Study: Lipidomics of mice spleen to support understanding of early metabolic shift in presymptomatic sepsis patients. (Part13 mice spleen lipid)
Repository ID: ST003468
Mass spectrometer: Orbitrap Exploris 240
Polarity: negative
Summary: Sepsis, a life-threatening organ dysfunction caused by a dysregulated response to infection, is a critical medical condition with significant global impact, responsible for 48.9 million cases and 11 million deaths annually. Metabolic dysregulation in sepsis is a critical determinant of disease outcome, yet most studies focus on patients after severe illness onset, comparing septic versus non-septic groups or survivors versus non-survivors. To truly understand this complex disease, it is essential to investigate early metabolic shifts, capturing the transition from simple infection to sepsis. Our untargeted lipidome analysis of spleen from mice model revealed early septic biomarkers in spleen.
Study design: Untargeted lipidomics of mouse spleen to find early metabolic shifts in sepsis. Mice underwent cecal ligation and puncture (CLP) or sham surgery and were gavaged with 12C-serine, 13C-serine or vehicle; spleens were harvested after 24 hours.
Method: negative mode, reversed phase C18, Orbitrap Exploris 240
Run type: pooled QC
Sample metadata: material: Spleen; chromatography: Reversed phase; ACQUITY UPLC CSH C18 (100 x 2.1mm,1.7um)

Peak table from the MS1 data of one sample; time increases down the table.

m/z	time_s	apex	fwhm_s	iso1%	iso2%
896.153	481	2.2e6	14	49	-
1067.070	481	4.0e5	5	-	-
1103.050	481	3.0e5	5	-	-
1036.088	482	1.1e6	12	51	-
1043.179	482	9.5e5	8	104	-
1006.153	482	8.1e5	8	-	-
967.172	482	8.0e5	13	-	-
952.133	482	2.2e6	8	-	-
729.177	482	1.4e6	12	-	-
1071.178	482	5.4e5	12	-	-
203.074	483	9.4e5	12	-	-
898.150	483	6.0e5	8	-	-
315.057	483	5.1e5	6	-	-
656.158	483	3.7e5	10	-	-
952.362	484	2.8e6	8	91	48
317.072	484	1.3e6	7	-	-
304.914	484	1.1e6	12	-	-
1045.176	484	1.1e6	8	64	41
1090.105	484	7.2e5	12	87	-
995.124	484	7.0e5	7	87	-
226.024	484	6.5e5	8	-	-
238.312	484	6.3e5	8	-	-
878.126	484	6.2e5	14	-	-
227.494	484	5.4e5	13	-	-
931.226	484	5.3e5	5	-	-
238.561	484	4.1e5	7	-	-
791.542	484	3.1e5	5	-	-
299.043	484	2.8e6	7	13	-
1019.221	484	1.9e6	10	-	-
953.099	484	1.4e6	5	-	-
836.581	484	9.9e5	8	56	-
997.123	484	9.5e5	5	-	-
1092.103	484	8.4e5	5	73	-
201.071	484	8.0e5	7	-	-
237.813	484	7.5e5	7	-	-
238.063	484	7.2e5	8	-	-
1013.233	484	3.3e5	7	-	-
669.119	485	2.9e6	7	67	48
952.107	485	2.6e6	8	-	-
203.087	485	2.6e6	14	-	-
741.160	485	2.6e6	8	-	-
1020.222	485	2.2e6	10	-	-
742.161	485	2.1e6	7	-	-
976.233	485	1.4e6	8	-	-
730.178	485	1.0e6	11	-	-
952.071	485	9.5e5	7	103	-
986.213	485	9.3e5	7	86	72
731.176	485	9.2e5	7	41	-
953.067	485	8.3e5	4	116	-
1088.126	485	4.0e5	6	-	-
933.224	485	3.9e5	4	-	-
937.180	486	1.4e6	6	86	80
1005.152	486	9.7e5	10	-	-
655.158	486	8.1e5	9	-	-
952.037	486	5.5e5	6	-	-
1072.180	486	4.8e5	10	-	-
894.483	486	4.7e5	10	-	-
759.170	486	4.6e5	4	-	-
1035.089	486	1.6e6	15	-	-
1068.067	486	1.2e6	5	81	-
985.213	486	9.2e5	8	-	-
787.164	486	8.5e5	7	72	-
440.888	486	4.7e5	8	-	-
790.538	486	4.5e5	8	-	-
597.080	486	4.4e5	5	-	-
237.805	486	4.0e5	5	-	-
1026.195	488	8.6e5	12	-	-
877.212	488	7.2e5	23	88	-
510.119	488	5.4e5	5	-	-
1087.127	488	4.1e5	10	-	-
595.123	488	6.3e5	10	-	-
1103.136	488	5.4e5	10	-	-
654.087	489	1.8e6	8	-	-
655.088	489	1.5e6	8	-	-
833.518	489	4.4e5	5	-	-
203.082	489	1.2e6	14	-	-
862.184	489	9.7e5	7	-	-
887.564	489	8.1e5	7	57	-
745.250	490	4.6e5	8	-	-
661.110	490	4.1e5	6	-	-
653.085	491	2.6e6	9	-	-
745.225	491	1.6e6	9	-	-
811.128	491	1.4e6	8	57	62
865.593	491	5.7e5	6	-	-
656.087	491	4.6e5	10	-	-
816.229	491	3.3e5	5	-	-
671.098	492	2.0e6	8	62	50
901.178	492	1.0e6	8	55	-
900.181	492	9.6e5	10	-	-
859.184	492	8.8e5	10	77	99
892.173	492	7.9e5	11	-	-
713.145	492	6.9e5	8	-	-
796.598	493	5.4e5	6	-	-
862.597	494	9.7e5	9	50	-
571.084	494	5.5e5	9	35	-
918.206	494	4.3e5	8	-	-
960.050	495	6.5e5	9	-	-
855.595	495	5.4e5	10	42	-
921.085	495	4.1e5	7	-	-
969.084	495	3.8e5	8	94	-
